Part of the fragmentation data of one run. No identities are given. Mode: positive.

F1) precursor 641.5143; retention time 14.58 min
  313.2058 100.0
  311.1446 98.6
  623.4385 53.0
  293.1956 48.1
  385.2195 24.6
  269.1265 10.7
  227.0998 9.3
  367.2212 8.1
  283.1612 6.5
  223.0476 5.1

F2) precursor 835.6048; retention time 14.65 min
  524.3286 100.0
  775.4724 72.7
  550.2910 67.0
  551.3121 53.7
  776.6077 44.4
  506.4008 43.0
  507.2931 42.4
  776.0898 24.6
  525.4832 24.4
  651.7025 19.3

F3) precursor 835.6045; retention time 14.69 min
  550.4035 100.0
  524.2899 56.0
  775.4598 54.2
  776.5318 42.5
  651.5123 37.6
  551.3713 34.9
  506.2956 34.8
  568.2943 16.9
  525.2361 16.3
  525.7383 15.6

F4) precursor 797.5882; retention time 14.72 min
  628.5329 100.0
  183.9798 65.9
  627.3376 14.3
  184.9503 7.4

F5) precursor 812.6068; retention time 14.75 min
  183.9646 100.0
  184.9694 27.0
  627.3865 15.2
  186.0475 7.9

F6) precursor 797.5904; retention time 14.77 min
  183.9291 100.0
  628.5352 76.5
  185.0276 19.9
  628.0025 9.3
  627.2989 7.3
  342.2458 5.4

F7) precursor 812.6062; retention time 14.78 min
  183.9326 100.0
  184.9617 27.3
  627.3572 16.8
  186.0757 8.5

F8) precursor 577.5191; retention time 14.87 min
  265.1650 100.0
  313.1888 37.9
  239.0838 35.1
  247.2011 31.2
  320.2115 27.4
  264.1531 17.2
  319.1759 16.9
  314.2667 16.6
  321.2553 15.2
  503.4134 15.1

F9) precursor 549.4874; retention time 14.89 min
  237.1011 100.0
  265.1836 60.4
  313.2404 56.1
  239.0267 37.8
  219.1142 32.7
  134.9840 29.4
  148.9978 24.6
  264.2418 21.7
  475.4183 18.6
  137.0109 18.1

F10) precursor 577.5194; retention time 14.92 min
  265.1335 100.0
  313.2120 32.1
  247.1613 31.9
  239.0551 30.0
  320.2088 22.9
  264.1967 19.4
  321.1875 18.9
  134.9861 16.3
  148.9884 16.1
  503.4752 14.9

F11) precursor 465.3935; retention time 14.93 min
  265.1871 100.0
  126.9173 35.6
  247.1554 27.8
  135.0227 18.9
  120.9875 14.3
  149.0276 13.0
  108.9675 11.0
  321.2325 10.9
  163.0184 7.7
  201.0981 7.7

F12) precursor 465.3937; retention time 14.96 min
  265.1656 100.0
  126.9314 33.2
  247.1422 26.3
  135.0021 19.7
  120.9489 13.1
  149.0440 11.5
  108.9638 11.3
  321.2533 10.1
  163.0005 7.1
  201.0765 6.8

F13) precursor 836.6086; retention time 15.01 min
  551.4764 100.0
  524.2584 83.6
  525.4007 71.5
  776.4061 64.2
  507.4988 42.6
  550.8983 39.0
  506.3917 31.5
  651.4971 27.1
  738.6004 26.1
  552.6550 25.8

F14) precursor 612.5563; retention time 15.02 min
  595.3500 100.0
  451.4393 86.9
  339.3184 67.2
  312.9552 42.0
  594.6859 35.0
  327.2271 13.1
  315.3162 11.8
  311.3238 10.9
  312.1420 10.0
  465.4890 8.2

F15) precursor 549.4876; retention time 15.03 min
  237.1302 100.0
  313.2255 56.1
  265.1856 50.9
  219.0752 34.2
  239.0243 34.2
  134.9673 29.6
  264.2335 24.4
  149.0288 23.2
  475.3676 19.0
  137.0927 17.9

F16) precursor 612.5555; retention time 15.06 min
  451.4644 100.0
  339.2711 82.9
  577.5576 79.5
  595.2837 78.1
  327.2290 72.4
  313.1861 50.0
  341.0916 23.3
  373.4055 11.3
  594.4124 10.9
  338.2231 9.3

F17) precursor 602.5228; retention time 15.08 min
  319.2057 100.0
  265.1823 77.1
  263.1237 61.7
  339.2449 53.5
  527.4456 46.0
  545.4491 32.9
  245.1369 32.1
  264.1868 30.2
  320.2127 27.7
  528.4785 23.6

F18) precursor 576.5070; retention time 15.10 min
  319.2325 100.0
  263.1464 63.4
  313.2162 50.9
  265.1927 49.0
  237.1459 48.3
  339.2210 40.4
  320.1858 40.1
  264.2074 37.8
  245.1268 32.8
  149.0270 27.5

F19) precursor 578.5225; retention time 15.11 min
  265.1862 100.0
  266.1924 41.0
  239.0360 35.0
  247.1532 25.4
  313.1971 21.1
  321.2545 15.6
  135.0357 15.1
  149.0378 12.1
  248.1578 12.0
  314.2359 11.9

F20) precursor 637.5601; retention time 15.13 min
  620.5679 100.0
  602.4202 50.4
  339.3323 35.6
  340.2393 31.6
  261.2290 31.0
  490.5325 23.9
  619.7250 23.0
  211.1480 22.9
  297.2196 12.0
  197.0352 11.4

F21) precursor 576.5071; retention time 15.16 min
  319.2257 100.0
  263.1651 55.8
  313.2065 51.5
  237.1266 47.0
  265.1884 41.5
  339.2299 41.1
  264.2243 34.1
  320.1966 32.3
  245.1725 27.8
  135.0058 27.3

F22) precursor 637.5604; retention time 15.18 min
  620.4708 100.0
  602.5082 72.9
  338.3082 27.6
  368.3599 12.2
  187.0925 10.3
  515.6771 10.0
  359.4209 7.7
  349.0464 7.1
  339.3265 6.9
  253.1464 6.5

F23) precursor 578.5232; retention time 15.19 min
  265.2024 100.0
  266.1570 48.6
  239.0748 31.4
  247.1573 29.1
  313.2290 25.1
  321.2278 21.9
  248.2188 18.0
  314.2697 16.8
  149.0041 13.7
  134.9986 13.4

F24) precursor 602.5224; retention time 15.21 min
  319.2004 100.0
  265.1676 78.8
  263.1546 64.2
  339.2327 54.1
  527.3980 45.6
  264.2208 41.1
  245.1374 34.5
  528.5423 33.9
  545.4057 31.0
  320.2124 27.5

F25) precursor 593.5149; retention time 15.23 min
  575.4351 100.0
  501.4568 43.7
  313.2556 30.9
  337.3358 25.3
  311.2239 18.2
  339.3366 17.1
  519.4937 15.8
  263.2448 7.5
  237.2408 5.0
  255.1405 5.0

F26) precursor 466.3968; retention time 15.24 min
  265.1602 100.0
  266.1827 85.4
  126.9398 46.8
  135.0081 24.9
  248.2067 24.4
  247.1882 21.7
  120.9669 19.8
  108.9529 18.0
  149.0114 14.7
  127.9360 14.0

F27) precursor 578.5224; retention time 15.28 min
  265.1562 100.0
  266.1754 60.1
  239.0655 34.2
  247.1554 30.0
  313.2205 26.9
  321.2829 18.4
  314.1999 18.2
  248.1684 14.8
  135.0062 14.7
  149.0147 12.4

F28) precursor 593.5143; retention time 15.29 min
  575.4115 100.0
  313.1624 35.3
  337.2141 34.2
  501.4229 30.0
  339.2351 19.4
  311.3363 12.4
  519.4122 10.2
  263.2715 6.8
  245.1330 6.5
  483.3404 6.2

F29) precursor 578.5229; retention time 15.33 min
  265.1916 100.0
  266.1719 48.7
  239.0363 34.2
  247.1823 22.8
  313.2162 20.7
  321.2473 15.5
  314.2089 15.3
  149.0266 13.5
  134.9675 12.1
  504.4224 11.6

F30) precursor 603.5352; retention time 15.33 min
  265.1779 100.0
  339.2258 32.5
  247.1442 30.0
  264.1822 21.8
  529.4708 20.4
  321.2355 17.8
  320.1977 17.2
  263.1559 17.1
  319.2167 17.1
  262.1730 15.1

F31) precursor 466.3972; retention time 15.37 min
  265.1400 100.0
  266.1946 58.5
  126.9412 41.3
  247.1557 23.4
  134.9994 21.3
  120.9814 17.2
  248.1706 16.2
  108.9465 13.3
  149.0601 13.2
  321.2118 8.9

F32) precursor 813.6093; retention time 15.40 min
  183.9670 100.0
  185.0751 53.4
  186.0997 17.1
  187.1729 9.9
  628.4670 8.6

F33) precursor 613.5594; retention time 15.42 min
  327.3535 100.0
  264.2737 29.2
  557.2380 15.6
  443.4925 13.1
  185.2216 11.7
  506.5455 7.5
  595.6364 6.9
  177.1818 5.5

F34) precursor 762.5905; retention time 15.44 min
  183.9523 100.0
  184.9651 26.1
  185.9578 11.0

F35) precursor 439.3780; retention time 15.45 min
  126.9400 100.0
  239.0385 89.2
  108.9564 45.7
  122.9749 26.3
  136.9674 13.9
  151.0049 9.6
  221.0800 7.8
  110.9625 7.1
  165.1337 7.1
  125.1270 6.8

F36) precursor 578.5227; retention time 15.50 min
  265.1820 100.0
  266.1760 51.4
  239.0668 31.3
  247.1893 29.5
  313.2401 21.4
  321.1939 17.8
  314.2065 17.4
  248.2101 13.9
  148.9915 13.7
  134.9742 13.1

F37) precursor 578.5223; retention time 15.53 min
  265.1707 100.0
  266.1904 41.2
  239.0575 28.8
  247.1873 22.8
  313.2100 20.5
  148.9809 14.0
  314.2109 13.1
  321.2133 13.1
  134.9500 12.6
  248.1907 10.7

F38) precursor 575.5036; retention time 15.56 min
  319.2054 100.0
  313.1808 88.7
  263.1396 62.3
  339.2285 52.0
  245.1549 30.9
  265.1461 30.9
  501.4148 24.8
  237.1259 24.7
  149.0355 24.5
  163.0137 22.3

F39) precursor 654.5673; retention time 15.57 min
  339.3377 100.0
  215.1252 51.0
  579.6978 48.9
  493.4996 45.1
  368.3770 41.2
  161.1183 40.4
  249.1034 39.7
  203.2154 37.7
  297.0200 33.1
  636.6148 31.3

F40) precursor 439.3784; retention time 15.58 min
  126.9501 100.0
  239.0262 75.7
  108.9425 48.3
  122.9510 28.8
  137.0056 20.0
  221.0982 10.1
  150.9434 9.4
  125.0016 9.2
  165.0191 8.7
  110.9476 6.3

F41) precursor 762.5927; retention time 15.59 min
  183.9677 100.0
  184.9918 36.5
  185.9887 13.1

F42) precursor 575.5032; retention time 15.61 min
  319.2045 100.0
  313.2269 64.3
  263.1151 63.2
  339.2457 46.1
  245.1797 41.7
  265.1414 31.9
  237.0988 27.3
  501.4297 26.7
  239.0075 25.2
  163.0266 24.5

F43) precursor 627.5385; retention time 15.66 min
  465.3387 100.0
  466.3210 28.7
  327.2107 23.2
  609.3739 9.6
  341.2825 5.3
  328.2269 4.6

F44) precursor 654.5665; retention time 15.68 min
  315.1864 100.0
  339.3886 89.4
  340.2119 80.5
  297.2544 73.0
  203.1525 67.1
  372.4357 47.9
  213.0332 47.4
  168.9235 47.3
  185.0767 46.2
  189.1892 45.1

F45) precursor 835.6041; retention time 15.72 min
  775.3628 100.0
  550.2758 42.8
  776.4451 37.3
  524.2782 26.2
  651.5621 22.3
  506.3868 21.0
  774.4494 12.7
  551.3075 11.9
  525.1116 9.6
  568.6089 6.4

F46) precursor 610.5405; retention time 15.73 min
  466.3329 100.0
  327.1699 39.2
  465.4070 30.9
  328.3193 23.9
  313.2170 12.5
  262.2301 11.2
  593.4257 5.7
  337.1017 5.5
  575.4215 4.1

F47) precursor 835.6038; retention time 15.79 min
  775.3152 100.0
  776.3696 46.9
  524.4829 18.7
  550.2569 16.9
  506.4201 15.3
  774.3882 14.2
  525.4182 10.7
  551.4001 9.1
  652.4588 8.5
  507.4448 7.6

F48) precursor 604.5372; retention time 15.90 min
  265.1690 100.0
  247.1679 25.2
  339.2151 24.7
  266.1837 22.7
  321.2143 18.5
  264.2288 14.9
  529.4193 12.3
  148.9952 9.5
  340.2317 9.0
  163.0338 6.6

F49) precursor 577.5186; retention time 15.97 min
  265.1999 100.0
  247.1339 30.4
  313.2194 29.2
  239.0371 28.1
  503.3344 12.1
  321.2193 11.9
  149.0341 11.4
  135.0024 9.2
  264.1520 6.0
  151.0556 5.6

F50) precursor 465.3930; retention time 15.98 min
  265.1542 100.0
  126.9342 31.6
  247.1425 24.4
  134.9919 19.6
  120.9581 13.0
  108.9446 10.7
  149.0233 10.7
  321.2462 9.3
  391.2910 8.3
  163.0273 7.0

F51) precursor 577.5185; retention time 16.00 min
  265.1610 100.0
  313.1727 35.7
  238.9970 28.3
  247.2020 25.7
  321.2154 18.4
  503.4795 9.6
  134.9912 9.4
  148.9988 9.3
  165.1069 7.3
  163.0439 6.6

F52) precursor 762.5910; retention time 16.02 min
  183.9505 100.0
  184.9607 26.6
  185.9902 11.1

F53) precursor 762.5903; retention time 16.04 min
  183.9822 100.0
  184.9797 28.5
  185.9705 11.3

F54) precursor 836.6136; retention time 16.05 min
  777.4242 100.0
  776.5195 94.5
  526.5008 64.1
  550.4084 55.1
  651.6038 42.5
  552.5228 40.6
  530.5046 23.7
  512.3354 19.9
  681.5469 19.8
  506.5011 18.8

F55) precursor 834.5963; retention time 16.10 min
  774.3604 100.0
  775.3480 64.6
  650.4496 16.3
  693.5618 9.0
  651.5587 8.1
  773.2973 5.2
  550.3696 4.3

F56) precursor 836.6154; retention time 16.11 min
  776.6045 100.0
  526.2424 96.0
  777.7187 77.2
  532.4108 73.3
  580.3423 72.9
  570.4409 44.4
  652.6586 28.4
  552.2966 21.9
  524.5923 17.8
  651.6222 17.7

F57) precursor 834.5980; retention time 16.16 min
  774.3940 100.0
  775.3847 70.7
  650.4577 14.2
  693.4387 11.8
  773.3557 10.8
  651.4326 8.5

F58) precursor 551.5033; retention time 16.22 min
  239.0242 100.0
  137.0010 14.5
  165.0448 12.5
  150.9588 10.1
  295.2835 5.7

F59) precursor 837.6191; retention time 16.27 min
  777.3975 100.0
  552.3893 89.6
  311.2635 45.0
  532.5280 44.1
  553.2656 39.7
  506.4818 36.9
  524.4239 31.9
  527.5013 23.9
  652.4374 23.2
  417.4128 16.9

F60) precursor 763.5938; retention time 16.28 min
  183.9422 100.0
  184.9956 37.9
  185.9979 29.0

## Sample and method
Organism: Mus musculus
Instrument: LTQ-FT Thermo Scientific
Material: hepatocyte lipid droplets
Treatment: fed high-fat diet
Method: phospholipid positive mode LC-MS, FT-ICR
Genotype: wild type
Data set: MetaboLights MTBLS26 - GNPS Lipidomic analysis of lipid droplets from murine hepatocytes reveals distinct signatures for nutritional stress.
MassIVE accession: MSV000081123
